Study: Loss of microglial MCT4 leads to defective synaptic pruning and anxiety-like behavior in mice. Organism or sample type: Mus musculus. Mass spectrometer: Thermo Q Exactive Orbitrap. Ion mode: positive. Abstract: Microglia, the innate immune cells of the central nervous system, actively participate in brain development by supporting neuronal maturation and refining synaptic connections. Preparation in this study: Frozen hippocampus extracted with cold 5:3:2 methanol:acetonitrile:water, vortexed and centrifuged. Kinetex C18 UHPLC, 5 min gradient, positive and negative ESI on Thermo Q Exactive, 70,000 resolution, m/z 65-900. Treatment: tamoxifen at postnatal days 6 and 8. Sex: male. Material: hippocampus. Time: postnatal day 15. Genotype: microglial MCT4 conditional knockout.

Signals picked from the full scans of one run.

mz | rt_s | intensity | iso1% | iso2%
134.072 | 132 | 3.0e3 | - | -
255.232 | 132 | 2.6e3 | - | -
81.045 | 133 | 5.6e4 | - | -
113.071 | 133 | 5.0e4 | - | -
71.061 | 133 | 1.4e4 | - | -
117.066 | 133 | 1.1e4 | - | -
281.190 | 133 | 9.2e3 | - | -
280.264 | 133 | 8.1e4 | 19 | -
263.237 | 133 | 5.9e3 | - | -
449.346 | 133 | 3.0e3 | - | -
251.180 | 133 | 2.9e3 | - | -
105.042 | 134 | 1.2e5 | - | -
132.035 | 134 | 2.6e3 | - | -
267.173 | 134 | 2.2e4 | - | -
84.058 | 134 | 1.7e4 | - | -
295.227 | 134 | 2.7e3 | - | -
101.067 | 134 | 2.4e3 | - | -
385.347 | 135 | 5.4e3 | - | -
163.076 | 135 | 5.2e4 | - | -
296.259 | 135 | 4.6e4 | 17 | -
365.136 | 135 | 2.3e4 | 20 | -
343.155 | 135 | 1.9e4 | - | -
200.201 | 135 | 1.1e4 | - | -
360.181 | 135 | 8.8e3 | - | -
118.065 | 135 | 5.7e3 | - | -
279.232 | 135 | 2.9e3 | - | -
318.241 | 135 | 2.8e3 | - | -
114.066 | 136 | 6.3e4 | - | -
86.097 | 136 | 1.7e4 | - | -
482.325 | 136 | 1.1e4 | - | -
90.065 | 136 | 7.3e3 | - | -
102.068 | 136 | 4.4e3 | - | -
74.071 | 137 | 5.0e4 | - | -
538.164 | 137 | 3.5e3 | - | -
111.522 | 137 | 2.8e3 | - | -
226.217 | 137 | 1.9e4 | - | -
415.321 | 137 | 3.6e3 | - | -
179.093 | 138 | 1.6e4 | - | -
558.096 | 138 | 1.8e4 | - | -
536.166 | 138 | 1.2e4 | - | -
537.166 | 138 | 6.8e3 | - | -
560.094 | 138 | 6.5e3 | - | -
519.139 | 138 | 4.0e3 | - | -
87.398 | 138 | 3.6e3 | - | -
773.530 | 138 | 2.5e3 | - | -
338.342 | 139 | 5.8e5 | 23 | 3
321.316 | 139 | 5.2e3 | - | -
483.328 | 139 | 3.9e3 | - | -
132.035 | 139 | 3.8e3 | - | -
81.617 | 139 | 3.6e3 | - | -
89.507 | 139 | 1.3e4 | - | -
302.306 | 139 | 2.8e3 | - | -
154.990 | 140 | 5.3e4 | - | -
557.095 | 140 | 4.2e4 | - | -
559.093 | 140 | 1.8e4 | - | -
76.039 | 140 | 1.7e4 | - | -
561.092 | 140 | 3.0e3 | - | -
84.508 | 140 | 4.5e4 | - | -
522.356 | 140 | 1.5e4 | 32 | -
86.097 | 140 | 1.3e4 | - | -
90.065 | 140 | 9.6e3 | - | -
87.062 | 140 | 7.5e3 | - | -
89.617 | 140 | 5.0e3 | - | -
81.617 | 140 | 4.5e3 | - | -
101.075 | 140 | 3.2e3 | - | -
226.952 | 140 | 3.1e3 | - | -
265.159 | 140 | 3.0e3 | - | -
719.578 | 140 | 2.8e3 | - | -
89.729 | 140 | 2.5e3 | - | -
104.107 | 141 | 8.6e4 | - | -
109.523 | 141 | 5.4e3 | - | -
739.511 | 141 | 4.5e3 | - | -
298.274 | 141 | 2.8e4 | 20 | -
283.263 | 141 | 7.7e3 | - | -
280.264 | 142 | 1.6e4 | - | -
305.269 | 142 | 7.4e3 | - | -
327.251 | 142 | 4.7e3 | - | -
322.296 | 142 | 4.6e3 | - | -
85.393 | 142 | 2.4e3 | - | -
124.087 | 143 | 7.6e4 | - | -
140.082 | 143 | 3.7e4 | - | -
278.248 | 143 | 1.3e4 | - | -
327.272 | 143 | 1.2e4 | - | -
179.093 | 143 | 1.1e4 | - | -
590.427 | 143 | 5.6e3 | - | -
153.091 | 143 | 3.9e3 | - | -
299.258 | 143 | 3.0e3 | - | -
104.107 | 143 | 9.9e4 | 4 | -
546.400 | 143 | 6.1e3 | - | -
88.112 | 143 | 4.7e3 | - | -
89.507 | 144 | 1.3e4 | - | -
502.374 | 144 | 3.5e3 | - | -
84.057 | 144 | 2.1e4 | - | -
90.977 | 144 | 1.1e4 | - | -
90.065 | 144 | 9.0e3 | - | -
106.951 | 144 | 6.9e3 | - | -
458.348 | 144 | 6.3e3 | - | -
226.952 | 144 | 3.4e3 | - | -
345.283 | 144 | 2.9e3 | - | -
142.123 | 144 | 2.8e3 | - | -
762.510 | 144 | 2.5e3 | - | -
886.555 | 144 | 2.5e3 | - | -
86.097 | 145 | 1.9e4 | - | -
122.925 | 145 | 1.6e4 | - | -
172.133 | 145 | 1.1e4 | - | -
738.508 | 145 | 8.0e3 | - | -
274.873 | 145 | 7.8e3 | - | -
258.900 | 145 | 7.5e3 | - | -
84.731 | 145 | 5.5e3 | - | -
760.529 | 145 | 3.8e3 | - | -
728.604 | 145 | 3.7e3 | - | -
132.003 | 145 | 3.2e3 | - | -
124.923 | 145 | 3.0e3 | - | -
233.079 | 145 | 2.9e3 | - | -
411.741 | 145 | 2.8e3 | - | -
89.729 | 145 | 2.7e3 | - | -
144.982 | 146 | 7.8e5 | 4 | 45
526.293 | 146 | 6.9e4 | 33 | 5
84.508 | 146 | 5.4e4 | - | -
153.139 | 146 | 5.1e4 | 11 | -
816.555 | 146 | 3.3e4 | 57 | 20
798.541 | 146 | 2.8e4 | 45 | -
84.619 | 146 | 2.4e4 | - | -
103.955 | 146 | 2.4e4 | - | -
105.954 | 146 | 1.3e4 | - | -
820.527 | 146 | 1.1e4 | 40 | -
184.074 | 146 | 1.0e4 | - | -
217.105 | 146 | 9.2e3 | - | -
137.046 | 146 | 9.0e3 | - | -
796.586 | 146 | 8.5e3 | - | -
858.601 | 146 | 7.1e3 | - | -
173.079 | 146 | 6.2e3 | - | -
884.544 | 146 | 5.9e3 | - | -
81.617 | 146 | 5.9e3 | - | -
89.617 | 146 | 5.4e3 | - | -
359.241 | 146 | 5.1e3 | - | -
354.319 | 146 | 5.0e3 | - | -
145.980 | 146 | 5.0e3 | - | -
156.042 | 146 | 4.9e3 | - | -
375.215 | 146 | 4.7e3 | - | -
108.081 | 146 | 4.7e3 | - | -
342.337 | 146 | 4.1e3 | - | -
779.542 | 146 | 3.7e3 | - | -
828.552 | 146 | 3.6e3 | - | -
410.848 | 146 | 3.4e3 | - | -
190.912 | 146 | 3.2e3 | - | -
824.556 | 146 | 3.1e3 | - | -
866.529 | 146 | 3.0e3 | - | -
478.836 | 146 | 2.8e3 | - | -
550.629 | 146 | 2.8e3 | - | -
87.510 | 146 | 2.8e3 | - | -
761.518 | 146 | 2.7e3 | - | -
836.545 | 146 | 2.7e3 | - | -
136.049 | 146 | 2.5e3 | - | -
69.045 | 146 | 2.8e4 | 7 | -
90.177 | 146 | 4.7e3 | - | -
719.542 | 146 | 3.1e3 | - | -
84.057 | 147 | 2.4e4 | - | -
79.990 | 147 | 2.0e4 | - | -
424.343 | 147 | 5.8e3 | 33 | -
87.622 | 147 | 2.6e3 | - | -
130.050 | 147 | 2.5e3 | - | -
421.266 | 147 | 2.5e3 | - | -
101.071 | 147 | 5.0e5 | - | -
105.042 | 147 | 1.9e5 | 5 | -
124.087 | 147 | 9.9e4 | - | -
114.066 | 147 | 8.4e4 | - | -
74.071 | 147 | 6.6e4 | - | -
102.091 | 147 | 2.5e4 | - | -
74.097 | 147 | 1.4e4 | - | -
87.062 | 147 | 9.3e3 | - | -
152.022 | 147 | 8.8e3 | - | -
760.514 | 147 | 6.2e3 | - | -
84.731 | 147 | 6.0e3 | - | -
87.399 | 147 | 5.6e3 | - | -
760.643 | 147 | 5.6e3 | - | -
102.055 | 147 | 4.7e3 | - | -
702.543 | 147 | 4.4e3 | - | -
189.053 | 147 | 4.0e3 | - | -
155.155 | 147 | 3.7e3 | - | -
650.439 | 147 | 2.5e3 | - | -
840.640 | 147 | 2.4e3 | - | -
432.257 | 147 | 2.4e3 | - | -
554.288 | 148 | 7.9e4 | 30 | 7
228.232 | 148 | 9.1e4 | 13 | -
84.057 | 148 | 1.6e4 | - | -
89.507 | 148 | 9.6e3 | - | -
269.259 | 148 | 7.0e3 | - | -
330.228 | 148 | 5.3e3 | - | -
85.393 | 148 | 4.2e3 | - | -
307.212 | 148 | 3.4e3 | - | -
179.093 | 149 | 1.7e4 | - | -
166.098 | 149 | 4.8e3 | - | -
148.087 | 149 | 4.6e3 | - | -
120.056 | 149 | 4.4e3 | - | -
326.379 | 149 | 3.0e3 | - | -
254.248 | 150 | 3.2e5 | 16 | -
174.128 | 150 | 2.5e3 | - | -
112.020 | 150 | 3.6e3 | - | -
89.841 | 151 | 3.8e3 | - | -
